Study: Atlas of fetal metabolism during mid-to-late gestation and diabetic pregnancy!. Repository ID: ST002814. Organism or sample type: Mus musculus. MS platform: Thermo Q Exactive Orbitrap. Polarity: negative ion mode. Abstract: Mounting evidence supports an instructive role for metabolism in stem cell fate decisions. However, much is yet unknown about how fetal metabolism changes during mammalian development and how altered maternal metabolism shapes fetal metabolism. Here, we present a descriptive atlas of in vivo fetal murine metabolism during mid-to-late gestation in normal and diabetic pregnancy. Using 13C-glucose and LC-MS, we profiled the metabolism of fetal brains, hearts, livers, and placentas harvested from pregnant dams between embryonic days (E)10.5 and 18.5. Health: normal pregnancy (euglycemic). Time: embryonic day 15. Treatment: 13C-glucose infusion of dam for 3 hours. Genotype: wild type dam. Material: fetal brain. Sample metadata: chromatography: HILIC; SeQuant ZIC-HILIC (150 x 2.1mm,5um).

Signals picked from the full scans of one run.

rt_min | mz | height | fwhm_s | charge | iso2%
22.93 | 114.932 | 1.9e4 | 30 | - | -
22.93 | 428.871 | 1.8e4 | 13 | - | -
22.93 | 194.939 | 1.8e4 | 58 | - | -
22.93 | 148.951 | 1.6e4 | 17 | - | -
22.93 | 308.056 | 1.4e4 | 104 | - | -
22.93 | 253.143 | 1.4e4 | 23 | - | -
22.93 | 192.910 | 1.3e4 | 20 | - | -
22.93 | 315.884 | 1.2e4 | 168 | - | -
22.93 | 257.238 | 1.1e4 | 258 | - | -
22.93 | 271.227 | 9.1e3 | 17 | - | -
22.98 | 235.180 | 1.1e5 | 23 | 1 | -
22.98 | 189.130 | 7.3e4 | 20 | - | -
22.98 | 154.946 | 6.3e4 | 30 | - | -
22.98 | 173.956 | 5.1e4 | 30 | - | -
22.98 | 232.923 | 4.7e4 | 30 | - | -
22.98 | 174.953 | 3.6e4 | 30 | - | -
22.98 | 226.180 | 3.5e4 | 33 | - | -
22.98 | 247.180 | 3.0e4 | 20 | - | -
22.98 | 160.075 | 2.4e4 | 23 | - | -
22.98 | 133.064 | 2.0e4 | 26 | - | -
22.98 | 248.164 | 1.8e4 | 20 | - | -
22.98 | 278.186 | 1.8e4 | 13 | - | -
22.98 | 167.052 | 1.7e4 | 44 | - | -
22.98 | 195.101 | 1.6e4 | 23 | - | -
22.98 | 236.164 | 1.6e4 | 20 | - | -
22.98 | 94.968 | 1.4e4 | 66 | - | -
22.98 | 183.002 | 1.1e4 | 41 | - | -
22.98 | 156.953 | 1.0e4 | 20 | - | -
23.04 | 248.972 | 3.7e4 | 17 | - | -
23.04 | 123.900 | 3.4e4 | 52 | - | -
23.04 | 105.934 | 2.7e4 | 48 | - | -
23.04 | 184.951 | 2.1e4 | 54 | - | -
23.04 | 96.983 | 1.5e4 | 209 | - | -
23.04 | 329.287 | 1.4e4 | 20 | - | -
23.04 | 336.325 | 1.4e4 | 31 | - | -
23.04 | 182.927 | 1.2e4 | 33 | - | -
23.04 | 286.012 | 1.1e4 | 172 | - | -
23.04 | 125.898 | 1.1e4 | 51 | - | -
23.04 | 107.932 | 9.6e3 | 37 | - | -
23.04 | 444.196 | 9.5e3 | 30 | - | -
23.04 | 251.039 | 8.8e3 | 116 | - | -
23.04 | 398.871 | 8.7e3 | 67 | - | -
23.09 | 114.934 | 6.6e4 | 63 | - | -
23.09 | 235.952 | 3.9e4 | 41 | - | -
23.09 | 182.897 | 3.8e4 | 23 | - | -
23.09 | 163.111 | 3.0e4 | 17 | - | -
23.09 | 116.933 | 3.0e4 | 125 | - | -
23.09 | 233.189 | 2.7e4 | 20 | - | -
23.09 | 167.117 | 2.4e4 | 33 | - | -
23.09 | 160.910 | 2.0e4 | 34 | - | -
23.09 | 158.910 | 1.8e4 | 23 | - | -
23.09 | 208.933 | 1.8e4 | 51 | - | -
23.09 | 166.045 | 1.5e4 | 123 | - | -
23.09 | 94.976 | 1.2e4 | 91 | - | -
23.09 | 184.893 | 1.1e4 | 23 | - | -
23.09 | 306.002 | 9.6e3 | 98 | - | -
23.09 | 393.955 | 8.6e3 | 34 | - | -
23.15 | 343.061 | 2.4e4 | 63 | - | -
23.15 | 224.929 | 1.9e4 | 110 | - | -
23.15 | 183.080 | 1.3e4 | 13 | - | -
23.15 | 220.886 | 9.5e3 | 41 | - | -
23.20 | 120.044 | 2.6e4 | 34 | - | -
23.20 | 192.021 | 1.2e4 | 49 | - | -
23.20 | 290.901 | 9.3e3 | 74 | - | -
23.26 | 215.066 | 8.2e3 | 46 | - | -
23.32 | 94.982 | 1.0e4 | 45 | - | -
23.32 | 361.149 | 8.4e3 | 31 | - | -
23.38 | 411.088 | 2.7e4 | 85 | - | -
23.38 | 126.903 | 1.1e4 | 107 | - | -
23.38 | 320.061 | 8.2e3 | 29 | - | -
23.44 | 226.924 | 8.5e3 | 21 | - | -
23.49 | 133.012 | 1.1e4 | 110 | - | -
23.49 | 153.090 | 9.6e3 | 185 | - | -
23.56 | 184.936 | 7.2e4 | 142 | - | -
23.56 | 200.910 | 1.5e4 | 86 | - | -
23.56 | 335.900 | 1.1e4 | 108 | - | -
23.56 | 278.247 | 1.1e4 | 165 | - | -
23.56 | 260.917 | 8.5e3 | 129 | - | -
23.62 | 184.986 | 2.0e4 | 64 | - | -
23.62 | 132.028 | 1.4e4 | 277 | - | -
23.62 | 77.013 | 1.1e4 | 46 | - | -
23.62 | 278.927 | 9.4e3 | 76 | - | -
23.62 | 99.006 | 9.2e3 | 112 | - | -
23.62 | 175.023 | 8.6e3 | 85 | - | -
23.68 | 141.936 | 1.5e4 | 107 | - | -
23.74 | 336.897 | 3.6e4 | 132 | 1 | -
23.74 | 186.932 | 3.1e4 | 132 | - | -
23.74 | 182.896 | 2.4e4 | 40 | - | -
23.74 | 167.052 | 2.0e4 | 72 | - | -
23.80 | 111.043 | 1.2e4 | 244 | - | -
23.80 | 231.005 | 8.4e3 | 82 | - | -
23.86 | 124.006 | 2.5e4 | 121 | - | -
23.86 | 182.996 | 2.3e4 | 61 | - | -
23.86 | 166.046 | 1.8e4 | 80 | - | -
23.86 | 358.879 | 1.4e4 | 99 | - | -
23.86 | 440.870 | 1.1e4 | 112 | - | -
23.86 | 156.011 | 1.0e4 | 148 | - | -
23.92 | 398.019 | 2.0e4 | 111 | - | -
23.92 | 166.076 | 1.7e4 | 179 | - | -
23.92 | 94.969 | 1.3e4 | 150 | - | -
23.98 | 374.042 | 1.7e4 | 94 | - | -
23.98 | 166.039 | 9.0e3 | 18 | - | -
23.98 | 241.143 | 8.1e3 | 140 | - | -
24.04 | 182.979 | 2.6e4 | 43 | - | -
24.04 | 94.982 | 1.1e4 | 112 | - | -
24.04 | 126.091 | 8.1e3 | 22 | - | -
24.10 | 396.024 | 4.2e4 | 132 | - | -
24.10 | 109.940 | 1.9e4 | 100 | - | -
24.10 | 166.045 | 1.8e4 | 101 | - | -
24.10 | 186.516 | 1.1e4 | 129 | - | -
24.10 | 411.997 | 8.7e3 | 54 | - | -
24.16 | 184.951 | 2.4e4 | 95 | - | -
24.16 | 241.071 | 1.4e4 | 140 | - | -
24.16 | 136.941 | 1.3e4 | 122 | - | -
24.22 | 258.920 | 7.7e4 | 186 | - | -
24.22 | 182.990 | 5.8e4 | 89 | - | -
24.22 | 182.937 | 4.5e4 | 22 | - | -
24.22 | 257.923 | 2.0e4 | 154 | - | -
24.22 | 380.903 | 1.7e4 | 115 | - | -
24.22 | 184.968 | 1.7e4 | 47 | - | -
24.22 | 187.132 | 1.3e4 | 94 | - | -
24.22 | 155.033 | 8.3e3 | 61 | - | -
24.28 | 183.028 | 5.3e4 | 18 | - | -
24.28 | 185.027 | 1.8e4 | 43 | - | -
24.28 | 182.894 | 1.7e4 | 22 | - | -
24.28 | 166.110 | 1.4e4 | 14 | - | -
24.28 | 277.930 | 1.4e4 | 151 | - | -
24.28 | 99.080 | 8.7e3 | 206 | - | -
24.28 | 298.155 | 8.4e3 | 40 | - | -
24.34 | 221.080 | 9.8e3 | 147 | - | -
24.40 | 294.178 | 9.2e3 | 114 | - | -
24.40 | 309.170 | 8.4e3 | 87 | - | -
24.46 | 302.926 | 1.4e4 | 116 | - | -
24.52 | 242.960 | 1.8e4 | 172 | - | -
24.52 | 259.919 | 1.5e4 | 171 | - | -
24.52 | 271.226 | 1.2e4 | 161 | - | -
24.52 | 279.231 | 1.0e4 | 251 | - | -
24.64 | 184.966 | 5.6e4 | 65 | - | -
24.64 | 182.937 | 5.4e4 | 22 | - | -
24.64 | 94.991 | 4.5e4 | 54 | - | -
24.64 | 184.952 | 2.3e4 | 76 | - | -
24.64 | 227.164 | 8.6e3 | 133 | - | -
24.70 | 248.580 | 1.3e4 | 129 | - | -
24.70 | 236.909 | 1.3e4 | 101 | - | -
24.70 | 258.112 | 9.6e3 | 47 | - | -
24.70 | 409.043 | 8.4e3 | 22 | - | -
24.76 | 296.258 | 1.2e4 | 140 | - | -
24.76 | 184.096 | 9.5e3 | 161 | - | -
24.76 | 288.120 | 8.8e3 | 65 | - | -
24.82 | 166.029 | 2.1e4 | 87 | - | -
24.82 | 241.964 | 1.1e4 | 154 | - | -
24.88 | 77.013 | 1.3e4 | 79 | - | -
24.88 | 241.179 | 1.0e4 | 104 | - | -
24.88 | 123.043 | 9.5e3 | 43 | - | -
24.88 | 168.101 | 9.4e3 | 47 | - | -
24.94 | 264.942 | 1.1e4 | 171 | - | -
24.94 | 194.081 | 8.6e3 | 79 | - | -
24.94 | 133.012 | 8.5e3 | 40 | - | -
25.01 | 194.117 | 8.5e3 | 127 | - | -
25.06 | 184.951 | 2.5e4 | 82 | - | -
25.06 | 196.096 | 1.0e4 | 255 | - | -
25.06 | 213.148 | 9.6e3 | 178 | - | -
25.06 | 194.938 | 9.4e3 | 154 | - | -
25.06 | 137.026 | 9.2e3 | 147 | - | -
25.06 | 167.106 | 8.3e3 | 92 | - | -
25.12 | 164.982 | 2.6e4 | 196 | - | -
25.18 | 182.895 | 3.2e4 | 28 | - | -
25.18 | 167.052 | 2.0e4 | 61 | - | -
25.18 | 165.996 | 1.2e4 | 82 | - | -
25.18 | 195.101 | 9.5e3 | 39 | - | -
25.24 | 312.144 | 8.1e3 | 65 | - | -
25.36 | 184.966 | 6.4e4 | 47 | - | -
25.36 | 166.046 | 1.9e4 | 100 | - | -
25.36 | 211.107 | 1.1e4 | 93 | - | -
25.36 | 155.033 | 8.9e3 | 68 | - | -
25.36 | 309.170 | 8.3e3 | 67 | - | -
25.42 | 166.060 | 2.0e4 | 35 | - | -
25.42 | 181.085 | 1.1e4 | 132 | - | -
25.42 | 454.173 | 8.2e3 | 50 | - | -
25.48 | 183.028 | 3.8e4 | 54 | - | -
25.48 | 182.929 | 3.1e4 | 122 | - | -
25.54 | 167.052 | 1.9e4 | 28 | - | -
25.54 | 185.055 | 8.6e3 | 43 | - | -
25.54 | 178.053 | 8.4e3 | 125 | - | -
25.60 | 182.954 | 7.8e4 | 191 | - | -
25.60 | 184.951 | 2.5e4 | 150 | - | -
25.60 | 200.950 | 8.9e3 | 147 | - | -
25.66 | 94.991 | 3.1e4 | 18 | - | -
25.66 | 99.006 | 9.0e3 | 42 | - | -
25.72 | 182.996 | 2.0e4 | 35 | - | -
25.77 | 182.980 | 2.0e4 | 28 | - | -
25.77 | 154.049 | 9.4e3 | 82 | - | -
25.77 | 156.011 | 8.6e3 | 39 | - | -
25.83 | 166.064 | 1.8e4 | 251 | - | -
25.83 | 244.118 | 9.4e3 | 46 | - | -
25.89 | 166.039 | 1.2e4 | 109 | - | -
25.95 | 94.991 | 2.9e4 | 94 | - | -
25.95 | 167.052 | 2.2e4 | 18 | - | -
26.01 | 248.972 | 9.7e3 | 112 | - | -
26.07 | 166.060 | 2.1e4 | 60 | - | -
26.07 | 296.258 | 9.0e3 | 63 | - | -
26.12 | 408.167 | 9.4e3 | 125 | - | -
26.19 | 182.897 | 3.3e4 | 49 | - | -
26.19 | 184.892 | 1.2e4 | 35 | - | -
26.24 | 220.886 | 8.6e3 | 25 | - | -
26.30 | 167.052 | 2.4e4 | 21 | - | -
26.30 | 95.023 | 9.3e3 | 94 | - | -
26.36 | 155.033 | 8.9e3 | 77 | - | -
26.41 | 166.077 | 2.4e4 | 39 | - | -
26.41 | 166.031 | 1.8e4 | 31 | - | -
26.48 | 182.937 | 5.4e4 | 39 | - | -
26.53 | 167.052 | 2.2e4 | 35 | - | -
26.53 | 139.013 | 8.7e3 | 123 | - | -
26.66 | 182.942 | 1.1e4 | 42 | - | -
26.71 | 182.897 | 4.2e4 | 17 | - | -
26.71 | 201.112 | 8.7e3 | 241 | - | -
26.71 | 129.037 | 8.6e3 | 59 | - | -
26.83 | 184.985 | 1.8e4 | 126 | - | -
26.83 | 192.068 | 1.0e4 | 238 | - | -
27.00 | 182.937 | 4.2e4 | 14 | - | -
27.00 | 183.029 | 3.2e4 | 45 | - | -
27.05 | 182.929 | 3.5e4 | 34 | - | -
27.11 | 194.904 | 1.5e4 | 34 | - | -
27.11 | 167.106 | 8.4e3 | 49 | - | -
27.17 | 182.955 | 7.6e4 | 292 | - | -
27.23 | 167.052 | 2.5e4 | 27 | - | -
27.28 | 166.039 | 9.4e3 | 13 | - | -
27.52 | 183.028 | 4.7e4 | 21 | - | -
27.52 | 185.027 | 1.6e4 | 14 | - | -
27.58 | 166.110 | 1.5e4 | 18 | - | -
27.58 | 166.031 | 1.4e4 | 24 | - | -
27.86 | 116.927 | 8.8e4 | 13 | - | -
